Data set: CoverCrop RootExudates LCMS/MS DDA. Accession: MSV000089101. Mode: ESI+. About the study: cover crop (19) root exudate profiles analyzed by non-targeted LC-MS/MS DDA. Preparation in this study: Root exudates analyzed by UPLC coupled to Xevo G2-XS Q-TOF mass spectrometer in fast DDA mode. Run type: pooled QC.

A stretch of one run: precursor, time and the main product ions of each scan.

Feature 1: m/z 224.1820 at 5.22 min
# m/z	RA
60.056	0.070
83.086	0.082
100.112	0.152
100.120	0.049
142.135	1.000
143.139	0.050
208.114	0.047
209.120	0.054
210.125	0.025

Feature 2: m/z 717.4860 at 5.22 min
# m/z	RA
198.100	0.012
207.091	0.010
361.076	0.008
431.192	0.009
445.143	0.015
458.732	0.022
547.367	0.017
568.118	0.009
591.349	0.008
620.539	0.008
641.381	0.016
686.915	0.013
710.428	0.008
717.494	1.000

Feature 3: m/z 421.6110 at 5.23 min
# m/z	RA
114.097	1.000
149.025	0.244
182.155	0.173
206.079	0.303
207.067	0.575
227.178	0.191
263.180	0.142
265.109	0.501
266.113	0.191
291.169	0.191
326.278	0.153
377.287	0.223
381.183	0.188
398.319	0.169

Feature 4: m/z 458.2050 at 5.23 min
# m/z	RA
86.099	0.621
193.088	0.724
210.165	0.741
220.189	0.793
223.146	0.896
223.178	0.655
241.137	0.655
273.121	0.845
280.075	0.724
293.157	0.690
326.150	1.000
337.709	0.690
354.072	0.966
440.263	0.673

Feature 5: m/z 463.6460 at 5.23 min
# m/z	RA
114.088	0.896
114.095	1.000
175.121	0.425
193.059	0.443
201.063	0.590
215.143	0.551
220.180	0.472
227.188	0.449
251.079	0.441
251.095	0.847
267.109	0.425
354.187	0.425
355.262	0.574
435.239	0.574

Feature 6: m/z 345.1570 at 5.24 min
# m/z	RA
119.088	0.102
144.986	0.085
145.101	0.085
179.068	0.102
195.128	0.135
203.005	0.090
213.197	0.122
214.213	0.130
242.088	0.150
255.162	0.117
260.020	0.142
273.165	1.000
304.203	0.100
305.131	0.152

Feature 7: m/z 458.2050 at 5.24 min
# m/z	RA
112.118	1.000
114.093	0.902
227.183	0.359
295.033	0.619
338.264	0.467
342.213	0.359
369.173	0.543
378.074	0.619
384.202	0.391
392.176	0.348
392.849	0.435
395.264	0.380
428.269	0.543
441.202	0.771

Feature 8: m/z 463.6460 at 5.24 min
# m/z	RA
100.114	0.441
114.087	0.695
114.099	1.000
155.141	0.424
196.176	0.542
205.170	0.584
212.175	0.483
220.182	0.407
228.194	0.551
389.806	0.483
407.093	0.415
419.204	0.542
439.363	0.483
447.141	0.526

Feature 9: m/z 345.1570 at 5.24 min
# m/z	RA
114.095	0.046
141.117	0.106
164.142	0.043
182.097	0.064
182.158	0.057
197.127	0.045
256.169	0.050
260.164	0.078
273.170	1.000
282.160	0.051
285.154	0.060
285.185	0.043
318.084	0.044
328.234	0.045

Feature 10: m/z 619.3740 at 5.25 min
# m/z	RA
89.058	0.262
99.082	0.177
131.074	0.189
133.087	1.000
175.105	0.111
177.109	0.178
195.126	0.089
203.111	0.065
231.157	0.099
239.145	0.098
265.165	0.098
274.128	0.072
601.450	0.202
604.379	0.068

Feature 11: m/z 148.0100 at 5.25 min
# m/z	RA
67.027	0.053
75.028	0.073
76.021	0.067
102.035	1.000
102.043	0.129
103.040	0.075
106.082	0.179
107.064	0.061
115.052	0.090
130.030	0.251
131.026	0.064
131.035	0.101
133.051	0.073
134.015	0.056

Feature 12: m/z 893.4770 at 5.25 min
# m/z	RA
284.088	0.038
377.421	0.030
520.205	0.031
581.069	0.033
663.278	0.029
713.896	0.085
723.924	0.031
742.801	0.031
747.345	0.055
788.300	0.029
851.423	0.048
863.723	0.030
885.470	0.060
893.483	1.000
